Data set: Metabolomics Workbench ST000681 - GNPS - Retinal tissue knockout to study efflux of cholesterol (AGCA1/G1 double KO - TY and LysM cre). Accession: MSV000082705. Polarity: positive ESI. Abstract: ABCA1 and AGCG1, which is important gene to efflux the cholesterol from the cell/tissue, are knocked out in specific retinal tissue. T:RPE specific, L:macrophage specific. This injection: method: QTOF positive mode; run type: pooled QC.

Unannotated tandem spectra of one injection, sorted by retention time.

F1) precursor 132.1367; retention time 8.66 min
132.138=999 86.096=601 58.067=121 115.082=34 114.125=31
72.083=30 115.137=25 74.059=25 100.114=20 86.060=19
90.091=16 90.062=11 115.093=9 62.934=9 62.927=7

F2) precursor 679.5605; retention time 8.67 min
661.539=999 301.142=273 369.356=136 661.622=82 648.627=58
579.539=56 679.557=52 579.299=39 666.652=38 293.211=35
264.268=30 631.568=30 461.369=22 666.573=20 666.530=18
666.613=17 630.643=16 649.620=14

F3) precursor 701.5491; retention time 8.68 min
701.549=999 661.538=489 369.353=115 333.204=112 301.140=92
661.625=63 648.628=45 679.466=38 293.213=27 371.359=25
370.354=20 666.627=19 579.548=19 631.584=19 679.531=15
666.575=15 579.298=14 579.521=14

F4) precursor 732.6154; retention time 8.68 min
701.549=999 732.612=298 661.539=173 726.560=119 726.647=88
333.204=74 369.349=45 435.340=30 648.634=28 301.138=27
599.497=24 715.584=24 661.606=23 435.355=21 726.701=20
433.326=19 679.502=19 666.673=19

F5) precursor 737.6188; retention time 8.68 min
737.616=999 701.548=569 732.615=260 59.063=148 661.539=99
726.554=61 435.350=54 732.558=51 437.363=51 333.202=49
726.649=37 599.515=35 433.333=34 573.488=29 715.597=26
579.540=21 369.355=18 461.365=17

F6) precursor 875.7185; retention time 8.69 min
737.620=999 701.555=345 732.621=203 875.726=203 737.768=54
726.560=53 661.529=44 726.645=31 599.507=29 437.363=27
573.496=25 661.556=22 579.539=19 435.343=19 333.210=18
720.594=14 450.300=13 648.632=13

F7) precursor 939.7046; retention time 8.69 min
939.713=999 737.617=927 875.716=425 701.551=280 661.546=166
732.617=151 726.552=51 875.654=42 737.741=24 726.659=23
737.771=22 301.142=21 437.365=20 732.541=19 573.489=18
720.588=17 184.073=17 840.723=16

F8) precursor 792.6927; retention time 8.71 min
703.562=999 763.610=777 792.689=133 335.217=37 698.619=32
369.353=29 88.111=23 184.073=22 663.575=14 763.771=11

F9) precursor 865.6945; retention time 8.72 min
865.691=999 703.561=258 763.604=215 792.600=78 792.679=76
369.357=7 335.222=7 763.708=6 701.559=6 184.073=5
698.629=5 698.588=5

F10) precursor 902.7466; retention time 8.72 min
865.692=999 902.741=584 629.476=123 703.568=85 763.608=84
575.502=57 605.476=56 792.598=32 885.716=29 843.622=23
792.691=22 867.708=19 603.464=19 577.517=18 293.210=16
865.526=12 865.565=11 631.490=11

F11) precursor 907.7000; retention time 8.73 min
902.742=999 865.691=683 872.740=461 616.502=300 748.615=242
578.524=194 590.486=188 629.478=173 615.499=126 577.519=116
575.508=93 589.488=92 605.480=80 184.072=67 492.377=65
854.728=65 763.610=59 491.376=51

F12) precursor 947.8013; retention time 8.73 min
907.755=999 947.798=519 872.751=145 902.740=109 616.505=92
748.617=86 865.689=77 590.488=65 578.522=61 615.498=44
577.521=35 589.481=35 492.380=23 854.725=20 59.062=19
491.376=17 184.073=15 890.728=14

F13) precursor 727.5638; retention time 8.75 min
687.553=999 727.555=409 725.556=290 687.646=82 392.290=45
359.217=37 492.401=37 725.644=24 725.617=22 725.758=15
357.209=15 335.130=15 571.485=14 391.294=14 280.162=13
88.111=13 549.466=12 493.426=12

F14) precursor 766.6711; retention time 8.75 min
687.557=999 727.562=888 766.672=394 725.557=287 88.113=114
359.219=56 727.643=49 725.625=45 492.407=36 725.671=32
687.640=32 391.287=31 392.291=30 337.206=25 727.482=25
357.213=21 335.131=20 493.399=19

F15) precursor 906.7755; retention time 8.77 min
891.707=999 906.766=596 871.741=117 615.499=107 577.519=88
747.611=73 589.479=72 851.712=55 886.746=31 491.373=29
184.072=21 277.217=13 853.720=12 889.713=10

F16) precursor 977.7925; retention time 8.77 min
906.771=999 891.705=655 977.783=548 615.497=211 871.739=201
577.517=166 747.612=145 589.484=124 491.372=49 853.731=43
886.740=24 184.072=24 277.213=20 851.704=17 59.062=15
888.760=12 771.643=11

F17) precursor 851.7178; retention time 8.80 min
672.623=999 851.714=881 764.567=515 579.540=246 723.627=111
752.571=106 752.677=69 752.750=59 723.548=52 752.644=41
764.659=34 595.474=33 706.496=30 707.624=23 764.768=22
575.486=20 723.502=18 569.458=17

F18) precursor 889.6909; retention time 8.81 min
889.690=999 851.716=608 672.627=306 764.575=193 854.725=183
579.535=84 723.626=69 752.661=44 595.472=42 575.510=34
752.572=29 752.761=23 706.501=22 259.202=16 752.537=15
549.483=13 886.854=13 576.519=13

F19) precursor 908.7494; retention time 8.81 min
889.692=999 851.713=340 854.738=156 672.623=143 764.570=84
579.535=48 575.505=25 873.751=25 764.621=20 184.071=18
752.586=17 723.610=13 590.483=12 595.467=12 577.504=12
891.705=12 752.674=12 616.498=11

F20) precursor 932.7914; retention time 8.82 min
932.787=999 927.771=772 908.721=402 889.685=380 897.758=249
615.496=215 603.534=122 773.631=121 851.719=109 927.695=72
854.734=57 613.485=54 672.625=53 617.512=49 879.746=47
491.373=25 579.530=21 277.213=15

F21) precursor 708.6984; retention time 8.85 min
708.696=999 579.539=171 59.063=118 411.349=80 632.636=66
682.595=56 575.506=55 409.333=52 435.348=52 694.541=39
463.379=27 491.409=24 547.473=20 519.441=19 264.268=17
437.366=16 603.534=12 577.521=11

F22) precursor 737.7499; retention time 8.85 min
737.752=999 708.702=864 88.113=329 632.633=199 575.504=107
411.348=103 650.645=87 435.347=85 409.332=65 579.538=52
264.268=48 491.412=38 463.377=34 547.477=33 519.440=25
603.538=25 614.631=16 708.580=16

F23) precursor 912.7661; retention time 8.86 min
877.732=999 737.753=677 708.702=289 632.637=158 597.488=92
595.475=85 601.517=70 708.607=53 650.646=49 737.581=40
599.505=36 575.504=35 264.270=31 411.350=24 259.208=23
579.533=23 859.716=19 435.349=15

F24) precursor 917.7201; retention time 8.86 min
917.725=999 912.752=385 877.733=310 737.753=85 595.476=30
708.699=29 597.491=26 601.523=24 599.507=17 632.633=17
859.727=10 708.618=10 737.610=7 259.207=6 575.500=5

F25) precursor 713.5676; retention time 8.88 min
656.652=999 713.574=792 688.602=600 301.142=182 607.569=95
439.385=24 656.511=16 638.635=14 607.610=13 656.447=12
688.486=11 393.290=10

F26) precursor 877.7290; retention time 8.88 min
877.736=999 713.571=655 745.615=416 656.652=408 688.600=267
595.476=47 607.567=46 301.141=34 597.483=28 575.509=17
601.525=15 259.206=15 779.606=14 621.493=13 745.546=11
688.492=11 842.722=11 713.680=10

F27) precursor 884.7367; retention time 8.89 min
878.737=999 877.731=687 884.734=569 713.571=171 867.710=155
605.477=119 656.657=114 745.627=98 688.609=63 551.506=48
849.696=46 587.465=44 601.521=34 613.491=30 595.480=30
597.490=27 573.492=27 184.073=24

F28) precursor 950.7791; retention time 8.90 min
672.629=999 853.730=515 950.779=482 888.756=285 884.724=210
878.734=179 877.733=122 597.489=70 575.504=55 573.494=46
867.706=43 301.142=39 599.503=31 713.577=27 835.719=25
605.477=22 849.689=18 656.659=17

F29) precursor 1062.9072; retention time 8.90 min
672.629=999 950.767=352 1062.893=267 853.733=109 884.734=58
888.757=51 878.745=45 413.265=44 877.732=25 1045.837=21
301.140=18 597.488=13

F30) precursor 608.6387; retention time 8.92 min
301.141=999 608.630=202 579.535=144 579.294=93 268.299=36
590.627=32 340.352=12

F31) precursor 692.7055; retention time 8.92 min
301.138=999 633.584=429 608.635=380 692.704=233 579.540=181
414.276=149 579.291=132 590.624=117 59.062=104 268.296=102
668.621=102 413.265=94 339.296=57 340.357=50 668.669=42
369.329=32 302.137=30 579.318=24

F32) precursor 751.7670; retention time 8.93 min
734.631=999 517.423=241 437.359=215 439.378=176 601.518=96
435.349=95 489.393=85 751.762=72 545.456=63 717.601=56
573.488=52 463.379=46 547.470=38 692.705=38 301.143=32
633.578=31 608.632=30 88.111=24

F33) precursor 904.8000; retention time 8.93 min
893.723=999 631.493=211 605.477=146 577.520=105 784.594=85
734.626=69 887.731=56 293.210=39 751.573=22 869.727=21
613.482=17 751.763=11 599.510=11

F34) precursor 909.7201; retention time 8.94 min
909.718=999 904.764=541 893.724=521 631.495=255 605.478=181
577.518=154 293.211=54 887.738=47 734.631=36 784.588=31
869.725=26 784.640=18 613.486=11 184.071=11 751.553=10
887.589=10 892.729=6 751.778=6

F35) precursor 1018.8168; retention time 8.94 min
910.729=999 909.716=547 893.721=284 875.716=176 904.761=118
613.485=114 1018.821=106 575.506=70 549.489=66 599.505=64
631.495=33 310.311=31 573.489=27 615.503=22 605.486=21
589.493=20 577.525=17 611.544=16

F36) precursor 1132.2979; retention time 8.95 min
1132.298=999 1130.300=833 910.729=297 371.100=229 909.711=215
445.119=135 355.069=120 429.088=83 893.725=65 875.724=55
1018.821=47 359.027=41 373.097=39 372.100=39 299.062=36
447.114=32 904.765=31 519.140=25

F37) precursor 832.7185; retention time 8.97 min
832.717=999 709.557=525 355.071=345 721.589=278 775.657=261
356.070=246 721.498=172 184.073=147 299.062=123 721.754=90
239.094=69 646.659=65 430.089=53 504.109=52 300.062=52
429.089=45 415.041=43 359.031=39

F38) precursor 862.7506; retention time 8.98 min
833.247=999 827.718=976 862.750=798 832.720=461 549.488=235
571.474=143 832.592=130 355.072=117 573.494=96 356.071=73
809.707=68 599.505=67 575.506=64 832.245=64 709.560=61
545.459=60 261.221=54 299.063=48

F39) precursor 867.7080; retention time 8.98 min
867.708=999 827.712=418 862.750=282 833.248=131 549.486=97
571.473=62 832.707=55 573.491=49 599.505=35 809.708=33
575.505=28 862.647=24 545.457=21 862.597=18 261.222=16
845.720=15 565.479=13 611.464=13

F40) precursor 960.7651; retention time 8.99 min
867.708=999 960.761=504 827.715=118 862.750=93 925.737=69
833.246=46 599.501=27 549.486=22 832.721=22 575.508=17
573.486=15 623.507=15 867.552=11 611.473=11

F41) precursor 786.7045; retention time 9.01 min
739.586=999 184.072=658 699.590=604 647.459=519 699.498=187
739.765=174 696.601=103 369.352=60 601.516=52 696.671=50
579.533=43 88.112=37 652.662=28 678.684=24 784.098=24
489.392=24 429.299=21 769.642=19

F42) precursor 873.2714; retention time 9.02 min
786.604=999 873.262=268 184.072=123 739.591=112 699.594=57
647.462=42 59.063=26 699.485=23 739.763=19 856.739=13

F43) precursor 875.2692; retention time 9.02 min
786.606=999 873.270=506 875.268=356 873.726=193 739.593=90
184.072=62 59.062=48 699.590=37 856.737=34 647.452=27
699.500=21 739.771=18 786.742=17 840.706=16 873.540=15
788.631=14 601.525=14 699.631=14

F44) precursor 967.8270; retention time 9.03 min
943.742=999 689.568=106 875.725=37 184.072=31 786.606=22
875.270=19 873.272=17 301.143=11

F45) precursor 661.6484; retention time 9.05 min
369.351=999 645.562=687 622.646=614 626.613=450 367.338=118
268.299=92 604.635=89 277.216=87 661.643=78 604.659=54
325.309=53 622.589=53 605.600=42 360.352=40 622.561=39
161.134=39 354.373=39 346.341=34

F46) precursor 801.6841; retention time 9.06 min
765.599=999 760.627=959 801.679=337 467.410=123 684.621=117
750.560=96 580.545=85 465.389=79 184.072=75 463.375=65
439.383=60 599.502=50 765.758=41 573.480=40 743.626=36
59.063=35 601.530=35 461.362=34

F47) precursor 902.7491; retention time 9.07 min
853.733=999 888.768=377 902.756=325 597.487=146 577.522=78
575.508=76 571.472=46 573.489=38 835.724=37 867.746=32
259.207=24 591.494=22 599.505=17 601.514=15 871.727=15
590.492=15 615.501=14 261.221=13

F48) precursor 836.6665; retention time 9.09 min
725.643=999 754.699=636 523.473=238 563.473=161 537.450=149
754.606=125 754.636=114 549.493=91 551.500=86 591.500=86
725.706=73 819.699=57 577.516=49 754.574=48 565.482=46
184.075=43 725.545=42 541.425=42

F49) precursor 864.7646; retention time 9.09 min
836.724=999 725.638=868 864.761=768 836.664=757 829.718=748
754.688=505 549.491=308 537.452=251 573.493=238 563.464=220
523.476=207 591.499=186 551.505=173 754.626=170 575.501=134
601.517=101 565.478=93 521.453=84

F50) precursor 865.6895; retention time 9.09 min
865.693=999 836.701=607 829.727=360 754.683=206 725.644=196
549.491=190 573.486=171 830.731=167 551.508=86 575.501=85
591.493=74 563.468=67 547.473=66 537.450=60 601.518=58
577.521=48 574.482=39 550.483=37

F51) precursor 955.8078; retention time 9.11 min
955.808=999 936.753=742 919.744=409 901.727=274 575.502=202
879.754=39 59.062=38 645.498=25 599.503=16 621.493=16
936.575=15 619.516=14 309.219=14 601.521=14 617.461=12
615.492=12 625.518=11 577.521=10

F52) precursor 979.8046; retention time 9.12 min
955.809=999 979.809=619 936.756=254 919.739=135 901.740=74
575.508=42 59.062=25 936.591=10

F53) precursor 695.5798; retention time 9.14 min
688.575=999 687.571=577 695.582=430 369.350=348 580.537=267
327.241=37 671.574=36 319.226=36 646.647=19 301.213=18
309.235=17 320.229=13 367.335=12 664.644=12 671.606=11
147.116=11 303.231=11

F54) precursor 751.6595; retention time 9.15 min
735.571=999 715.581=410 751.651=273 711.571=249 723.647=196
369.351=103 59.062=80 367.224=59 730.617=29 88.112=25
735.672=22 730.574=22 349.215=20 730.544=19 735.711=16
695.570=15 718.550=13 576.492=12

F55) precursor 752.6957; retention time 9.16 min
735.569=999 715.587=421 711.565=287 723.642=212 88.112=112
369.351=112 735.634=99 59.062=78 367.224=57 730.589=44
730.535=30 695.602=24 730.630=23 545.448=21 735.722=19
730.678=16 723.488=15 735.792=15

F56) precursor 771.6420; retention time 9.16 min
735.570=999 752.665=681 751.653=433 751.572=411 711.568=377
715.586=305 723.635=224 752.557=133 771.639=131 369.355=101
752.596=88 730.616=60 367.226=60 735.676=57 552.514=47
431.292=46 695.565=41 59.062=40

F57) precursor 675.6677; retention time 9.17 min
640.629=999 360.351=670 642.476=382 642.089=270 642.301=268
641.690=251 642.883=233 642.668=213 675.667=134 658.641=99
638.593=90 641.919=61 281.284=56 642.124=38 671.581=26
359.346=23 642.912=22 643.059=21

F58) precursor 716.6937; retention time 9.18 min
640.631=999 360.353=324 716.697=198 59.063=74 281.284=22
638.592=11

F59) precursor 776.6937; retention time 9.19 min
747.643=999 741.602=738 776.688=287 524.475=73 88.112=55
640.636=40 736.647=39 577.516=37 523.476=28 519.445=23
687.620=17 439.376=16 681.613=15 474.364=14 747.515=14
641.645=13 681.646=12 502.397=11

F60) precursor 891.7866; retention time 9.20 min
856.751=999 600.509=160 574.492=125 578.525=105 747.639=82
599.505=70 573.488=66 776.680=60 577.521=60 838.740=57
741.603=55 261.221=54 576.509=38 602.522=37 262.225=25
575.504=20 874.758=20 601.521=16

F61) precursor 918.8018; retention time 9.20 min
856.752=999 891.737=784 883.771=378 600.507=253 574.494=139
578.526=125 599.508=107 573.489=77 601.515=74 838.744=71
602.526=70 577.522=69 261.223=43 576.507=39 603.529=38
262.225=26 575.505=23 901.775=17

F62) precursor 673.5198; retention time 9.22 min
647.577=999 369.352=165 638.619=131 279.231=50 371.359=48
647.463=47 370.357=44 359.295=32 371.291=24 358.336=18
385.310=18 367.334=15 477.449=15 549.469=10

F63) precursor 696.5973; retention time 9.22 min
680.623=999 696.597=411 369.352=231 311.221=36 661.610=18
293.211=17 581.543=11 679.566=11

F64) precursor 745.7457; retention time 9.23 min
369.352=999 696.592=635 680.620=611 88.112=272 745.741=135
671.578=111 706.618=100 367.338=67 303.234=33 706.541=28
581.542=26 661.610=24 161.132=23 706.698=23 243.211=21
147.115=21 339.285=20 175.145=20

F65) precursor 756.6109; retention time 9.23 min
756.611=999 696.591=579 369.352=301 680.622=255 355.252=145
745.744=69 745.622=49 671.576=45 337.240=33 706.628=29
373.266=29 367.336=27 745.572=22 745.706=22 687.569=16
745.518=16 706.592=16 641.636=14

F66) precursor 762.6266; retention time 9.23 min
680.623=999 756.613=739 465.395=733 696.592=372 491.410=354
573.489=296 463.379=292 601.520=291 545.456=278 519.442=225
745.634=155 355.253=122 369.352=83 547.470=74 702.599=72
517.427=68 575.501=50 745.745=33

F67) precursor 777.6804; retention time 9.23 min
762.662=999 680.622=546 465.396=407 777.669=281 573.483=237
491.409=204 601.520=198 463.376=198 545.458=163 756.609=117
519.443=117 745.637=58 59.063=49 696.584=44 517.427=36
702.607=35 547.472=32 575.511=26

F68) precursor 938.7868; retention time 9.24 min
855.747=999 938.783=671 903.747=372 577.520=248 599.502=95
812.671=93 601.518=89 621.490=60 575.506=59 603.533=56
837.735=30 623.502=27 573.491=25 921.740=19 762.659=18
647.507=17 309.220=16 625.522=15

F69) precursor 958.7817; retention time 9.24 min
680.623=999 938.781=780 855.745=626 903.749=614 577.519=360
301.140=330 601.521=140 603.536=97 621.486=88 575.504=85
812.678=53 623.508=51 599.500=50 938.695=45 921.757=41
647.508=29 59.062=26 617.521=24

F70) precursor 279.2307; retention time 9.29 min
149.023=999 205.086=141 121.029=124 149.822=43 57.072=22
65.040=16 150.008=14

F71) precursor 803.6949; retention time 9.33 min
767.619=999 413.266=314 59.062=53 597.489=23 743.466=20

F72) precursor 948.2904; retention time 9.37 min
881.761=999 916.795=639 948.289=554 599.506=108 603.538=102
597.489=63 617.511=55 601.518=54 863.750=54 899.764=35
577.519=31 619.525=29 59.062=21 578.526=21 616.507=20
579.524=19 625.516=17 618.521=13

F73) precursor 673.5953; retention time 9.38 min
577.519=999 369.351=806 673.597=624 367.339=122 305.248=72
161.130=52 147.118=42 135.116=34 577.351=33 577.378=32
577.595=31 243.208=27 273.255=26 259.240=25 203.177=24
175.149=24 149.131=21 205.196=21

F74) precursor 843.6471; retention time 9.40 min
843.655=999 793.634=415 829.704=258 788.677=37 829.558=7
557.414=6 621.480=5
